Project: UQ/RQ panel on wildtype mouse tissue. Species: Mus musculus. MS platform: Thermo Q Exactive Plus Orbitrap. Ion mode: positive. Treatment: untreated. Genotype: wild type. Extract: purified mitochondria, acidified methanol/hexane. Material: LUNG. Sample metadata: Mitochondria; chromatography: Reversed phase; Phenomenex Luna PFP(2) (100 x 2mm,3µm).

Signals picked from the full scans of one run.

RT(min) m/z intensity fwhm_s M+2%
5.00 782.699 2.3e4 13 -
5.00 854.717 2.3e4 10 -
5.00 903.717 2.3e4 12 -
5.00 818.714 2.2e4 5 -
5.00 954.765 2.2e4 10 -
5.00 860.733 2.2e4 4 -
5.00 851.740 2.0e4 7 -
5.00 962.782 1.7e4 6 -
5.00 890.788 1.6e4 7 -
5.00 721.664 1.4e4 8 -
5.00 846.744 1.4e4 6 -
5.00 950.794 1.4e4 6 -
5.01 655.492 5.2e4 3 -
5.01 678.640 5.0e4 7 -
5.01 605.520 4.9e4 4 -
5.01 730.423 4.6e4 58 -
5.01 796.663 4.2e4 13 -
5.01 943.748 3.9e4 15 -
5.01 654.646 3.5e4 5 -
5.01 886.739 3.2e4 9 -
5.01 778.721 3.2e4 7 -
5.01 841.695 3.1e4 4 -
5.01 814.656 2.9e4 5 -
5.01 827.705 2.7e4 7 -
5.01 937.734 2.5e4 11 -
5.01 892.681 2.4e4 7 -
5.01 611.351 2.3e4 14 -
5.01 848.756 2.2e4 4 -
5.01 970.771 2.1e4 4 -
5.01 679.651 2.1e4 3 -
5.01 865.666 1.9e4 4 -
5.01 610.390 1.6e4 2 -
5.01 797.136 1.6e4 6 -
5.02 825.670 3.5e4 4 -
5.02 769.674 3.2e4 6 -
5.02 777.581 3.0e4 12 -
5.02 806.750 2.9e4 5 -
5.02 876.785 2.9e4 9 -
5.02 852.730 2.7e4 10 -
5.02 732.564 2.7e4 3 -
5.02 661.613 2.5e4 5 -
5.02 924.767 2.4e4 12 -
5.02 685.621 2.2e4 14 -
5.02 791.556 1.9e4 8 -
5.02 683.614 1.8e4 6 -
5.02 932.804 1.7e4 4 -
5.02 781.703 1.6e4 6 -
5.02 835.746 1.5e4 6 -
5.02 701.586 1.5e4 5 -
5.02 625.601 1.5e4 4 -
5.02 764.562 1.5e4 4 -
5.02 674.511 1.4e4 17 -
5.03 955.740 4.3e4 4 -
5.03 749.555 3.8e4 6 -
5.03 621.545 3.6e4 6 -
5.03 768.674 3.5e4 7 -
5.03 679.482 3.2e4 18 -
5.03 706.662 3.2e4 4 -
5.03 834.755 2.5e4 10 -
5.03 826.156 2.3e4 5 -
5.03 891.693 2.3e4 4 -
5.03 715.632 2.2e4 5 -
5.03 765.702 2.2e4 6 -
5.03 677.473 2.1e4 6 -
5.03 957.769 2.1e4 4 -
5.03 665.658 1.8e4 17 -
5.03 874.772 1.8e4 7 -
5.03 647.565 1.6e4 4 -
5.03 700.210 1.6e4 17 -
5.03 763.695 1.4e4 6 -
5.04 746.588 4.2e4 4 -
5.04 815.651 3.7e4 13 -
5.04 756.652 3.2e4 7 -
5.04 679.474 3.2e4 8 -
5.04 942.738 3.1e4 17 -
5.04 643.616 3.1e4 4 -
5.04 828.679 2.6e4 7 -
5.04 834.769 2.3e4 5 -
5.04 747.540 2.1e4 4 -
5.04 739.668 1.8e4 13 -
5.04 619.433 1.5e4 23 -
5.05 796.541 3.1e4 9 -
5.05 725.555 3.0e4 3 -
5.05 854.705 2.5e4 6 -
5.05 873.749 1.6e4 7 -
5.05 951.690 1.6e4 6 -
5.05 703.177 1.4e4 10 -
5.06 740.526 4.3e4 6 -
5.06 871.723 4.2e4 20 -
5.06 784.676 3.9e4 13 -
5.06 621.435 3.8e4 7 -
5.06 836.717 3.7e4 4 -
5.06 730.567 3.6e4 18 -
5.06 799.648 3.4e4 6 -
5.06 789.616 3.1e4 4 -
5.06 769.683 2.7e4 4 -
5.06 946.715 2.7e4 11 -
5.06 788.599 2.7e4 7 -
5.06 969.754 2.6e4 9 -
5.06 949.694 2.4e4 5 -
5.06 976.773 2.0e4 15 -
5.06 821.728 1.9e4 12 -
5.06 968.743 1.8e4 9 -
5.06 817.647 1.7e4 5 -
5.06 879.606 1.7e4 20 -
5.06 627.579 1.5e4 7 -
5.07 909.707 5.7e4 7 -
5.07 944.738 5.4e4 9 -
5.07 810.690 5.4e4 5 -
5.07 841.670 5.0e4 4 -
5.07 751.538 5.0e4 5 -
5.07 811.709 4.1e4 12 -
5.07 911.718 3.8e4 6 -
5.07 885.714 3.8e4 9 -
5.07 812.693 3.8e4 11 -
5.07 743.514 3.7e4 2 -
5.07 656.635 3.6e4 4 -
5.07 801.481 3.5e4 5 -
5.07 907.652 3.1e4 10 -
5.07 930.773 3.1e4 4 -
5.07 734.708 2.9e4 7 -
5.07 769.554 2.6e4 2 -
5.07 855.690 2.6e4 3 -
5.07 816.654 2.6e4 3 -
5.07 649.451 2.2e4 14 -
5.07 834.224 2.2e4 4 69
5.07 648.855 2.1e4 4 -
5.07 852.745 2.0e4 10 -
5.07 669.629 2.0e4 4 -
5.07 918.716 2.0e4 6 -
5.07 605.406 2.0e4 34 -
5.07 819.594 1.5e4 4 -
5.08 740.517 4.5e4 4 -
5.08 732.674 4.1e4 6 -
5.08 884.709 3.9e4 8 -
5.08 667.521 3.7e4 6 -
5.08 904.766 3.4e4 5 -
5.08 799.484 3.3e4 5 -
5.08 800.484 3.0e4 5 -
5.08 635.463 2.7e4 16 -
5.08 735.697 2.5e4 4 -
5.08 732.542 2.3e4 3 -
5.08 835.576 2.1e4 4 -
5.08 933.687 2.0e4 10 -
5.08 855.177 1.9e4 5 -
5.08 798.490 1.9e4 5 -
5.08 733.543 1.9e4 30 -
5.08 845.702 1.5e4 17 -
5.09 991.736 4.1e4 4 -
5.09 915.729 2.9e4 13 -
5.09 788.610 2.8e4 6 -
5.09 756.668 2.5e4 6 -
5.09 859.707 2.1e4 12 -
5.09 824.731 1.6e4 5 -
5.09 811.548 1.6e4 6 -
5.10 986.792 5.1e4 4 -
5.10 775.583 3.8e4 8 -
5.10 688.524 3.4e4 27 -
5.10 970.775 2.2e4 4 -
5.10 884.197 1.8e4 5 -
5.11 770.658 6.1e4 5 -
5.11 883.693 4.9e4 9 -
5.11 860.675 4.5e4 3 -
5.11 653.638 3.9e4 15 -
5.11 776.581 3.2e4 5 -
5.11 843.702 2.9e4 7 -
5.11 887.737 2.4e4 7 -
5.11 920.691 2.3e4 7 -
5.11 801.625 2.0e4 4 -
5.11 901.695 1.9e4 6 -
5.11 903.708 1.6e4 7 -
5.11 779.703 1.4e4 8 -
5.12 771.656 5.8e4 4 -
5.12 752.513 5.6e4 276 -
5.12 751.546 3.7e4 3 -
5.12 686.539 2.8e4 3 -
5.12 748.692 2.6e4 15 -
5.12 680.653 2.4e4 4 -
5.12 876.818 2.4e4 3 -
5.12 790.738 2.3e4 6 -
5.12 732.557 2.3e4 3 -
5.12 746.559 2.2e4 10 -
5.12 645.501 1.9e4 20 -
5.12 693.665 1.7e4 10 -
5.12 753.679 1.7e4 15 -
5.12 873.751 1.5e4 5 -
5.12 677.653 1.4e4 16 -
5.13 743.632 5.6e4 4 -
5.13 705.505 5.0e4 6 -
5.13 941.741 3.6e4 7 -
5.13 836.736 3.5e4 14 -
5.13 786.642 2.9e4 6 -
5.13 940.746 2.8e4 8 -
5.13 720.543 2.0e4 4 -
5.13 773.659 1.7e4 4 -
5.13 846.764 1.7e4 11 -
5.13 691.645 1.6e4 14 -
5.13 821.738 1.5e4 7 -
5.14 713.579 3.9e4 2 -
5.14 916.703 3.8e4 6 -
